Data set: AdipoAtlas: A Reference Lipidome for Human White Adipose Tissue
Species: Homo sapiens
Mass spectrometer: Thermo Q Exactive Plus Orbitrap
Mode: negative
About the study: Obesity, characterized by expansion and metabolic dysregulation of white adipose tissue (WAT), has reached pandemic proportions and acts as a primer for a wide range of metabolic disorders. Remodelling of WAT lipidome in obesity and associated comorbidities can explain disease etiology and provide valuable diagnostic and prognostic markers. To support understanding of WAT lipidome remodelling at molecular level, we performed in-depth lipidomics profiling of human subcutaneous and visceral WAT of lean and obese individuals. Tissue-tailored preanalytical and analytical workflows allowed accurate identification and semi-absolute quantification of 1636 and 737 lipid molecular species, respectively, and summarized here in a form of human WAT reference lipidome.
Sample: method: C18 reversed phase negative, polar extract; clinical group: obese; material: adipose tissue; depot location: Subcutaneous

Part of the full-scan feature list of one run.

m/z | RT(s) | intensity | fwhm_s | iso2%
112.986 | 768 | 3.0e6 | 2 | -
212.075 | 769 | 1.8e6 | 6 | -
691.503 | 772 | 2.1e6 | 12 | 9
850.553 | 773 | 2.5e6 | 10 | -
212.075 | 777 | 1.8e6 | 12 | -
112.986 | 777 | 2.6e6 | 2 | -
112.985 | 778 | 2.8e6 | 2 | -
112.986 | 780 | 2.9e6 | 2 | -
212.075 | 785 | 1.6e6 | 3 | -
134.865 | 786 | 1.2e6 | 24 | -
212.075 | 787 | 1.6e6 | 5 | -
112.986 | 789 | 3.2e6 | 5 | -
112.986 | 791 | 3.4e6 | 7 | -
212.075 | 793 | 1.8e6 | 8 | -
132.868 | 796 | 2.3e6 | 8 | -
212.075 | 799 | 1.6e6 | 2 | -
688.500 | 801 | 7.0e6 | 10 | 10
678.471 | 801 | 1.5e6 | 11 | 28
756.488 | 801 | 1.4e6 | 10 | 9
132.868 | 801 | 2.4e6 | 6 | -
212.075 | 802 | 1.6e6 | 7 | -
132.868 | 806 | 2.5e6 | 11 | -
112.986 | 810 | 3.4e6 | 4 | -
212.075 | 810 | 1.7e6 | 3 | -
112.986 | 816 | 3.5e6 | 3 | -
112.985 | 817 | 3.5e6 | 3 | -
212.075 | 817 | 1.6e6 | 15 | -
132.868 | 817 | 2.3e6 | 4 | -
112.985 | 819 | 3.6e6 | 4 | -
132.868 | 821 | 2.0e6 | 2 | -
112.985 | 825 | 3.5e6 | 5 | -
132.868 | 826 | 2.2e6 | 4 | -
212.075 | 827 | 1.6e6 | 2 | -
174.956 | 829 | 3.1e6 | 140 | -
212.075 | 830 | 1.5e6 | 4 | -
112.985 | 830 | 3.6e6 | 4 | -
132.868 | 830 | 2.3e6 | 4 | -
112.985 | 834 | 3.5e6 | 4 | -
212.075 | 835 | 1.6e6 | 4 | -
132.868 | 837 | 2.3e6 | 6 | -
112.985 | 838 | 3.6e6 | 5 | -
248.960 | 838 | 1.8e6 | 104 | -
316.948 | 838 | 1.4e6 | 228 | -
242.943 | 838 | 1.4e6 | 127 | -
112.986 | 839 | 3.4e6 | 3 | -
132.868 | 842 | 2.3e6 | 2 | -
112.986 | 843 | 3.4e6 | 3 | -
212.075 | 843 | 1.5e6 | 4 | -
112.986 | 845 | 3.5e6 | 3 | -
212.075 | 847 | 1.8e6 | 6 | -
112.985 | 848 | 3.7e6 | 6 | -
132.868 | 850 | 2.4e6 | 9 | -
112.985 | 855 | 3.6e6 | 9 | -
212.075 | 855 | 1.5e6 | 5 | -
212.075 | 858 | 1.6e6 | 3 | -
112.986 | 861 | 3.3e6 | 3 | -
526.447 | 865 | 1.1e7 | 10 | 6
112.986 | 865 | 3.5e6 | 3 | -
516.419 | 865 | 2.6e6 | 11 | 31
132.868 | 866 | 2.6e6 | 12 | -
112.985 | 868 | 3.6e6 | 7 | -
212.075 | 869 | 1.7e6 | 3 | -
132.868 | 872 | 2.4e6 | 4 | -
112.986 | 873 | 3.4e6 | 6 | -
132.868 | 874 | 2.4e6 | 5 | -
212.075 | 876 | 1.6e6 | 6 | -
112.986 | 878 | 3.3e6 | 3 | -
719.534 | 878 | 1.8e6 | 16 | 10
112.985 | 882 | 3.3e6 | 9 | -
132.868 | 882 | 2.3e6 | 7 | -
212.075 | 886 | 1.6e6 | 3 | -
212.075 | 890 | 1.7e6 | 5 | -
745.550 | 891 | 2.6e6 | 15 | 11
112.986 | 893 | 3.0e6 | 5 | -
132.868 | 893 | 2.0e6 | 4 | -
212.075 | 894 | 1.7e6 | 4 | -
132.868 | 897 | 2.2e6 | 7 | -
212.075 | 898 | 1.7e6 | 5 | -
528.463 | 901 | 1.7e7 | 11 | -
112.985 | 901 | 3.1e6 | 3 | -
518.434 | 901 | 3.0e6 | 11 | -
212.075 | 902 | 1.5e6 | 2 | -
132.868 | 903 | 2.0e6 | 2 | -
174.956 | 903 | 2.8e6 | 7 | -
529.466 | 904 | 5.6e6 | 11 | -
132.868 | 905 | 2.3e6 | 2 | -
212.075 | 905 | 1.5e6 | 4 | -
212.075 | 907 | 1.6e6 | 2 | -
132.868 | 908 | 2.3e6 | 3 | -
132.868 | 910 | 2.6e6 | 3 | -
212.075 | 911 | 1.7e6 | 5 | -
132.868 | 912 | 2.5e6 | 3 | -
132.868 | 913 | 2.5e6 | 3 | -
112.986 | 914 | 3.6e6 | 16 | -
132.868 | 917 | 2.6e6 | 4 | -
134.865 | 917 | 1.8e6 | 61 | -
212.075 | 917 | 1.7e6 | 5 | -
112.986 | 919 | 3.3e6 | 3 | -
132.868 | 920 | 2.6e6 | 4 | -
132.868 | 925 | 2.2e6 | 6 | -
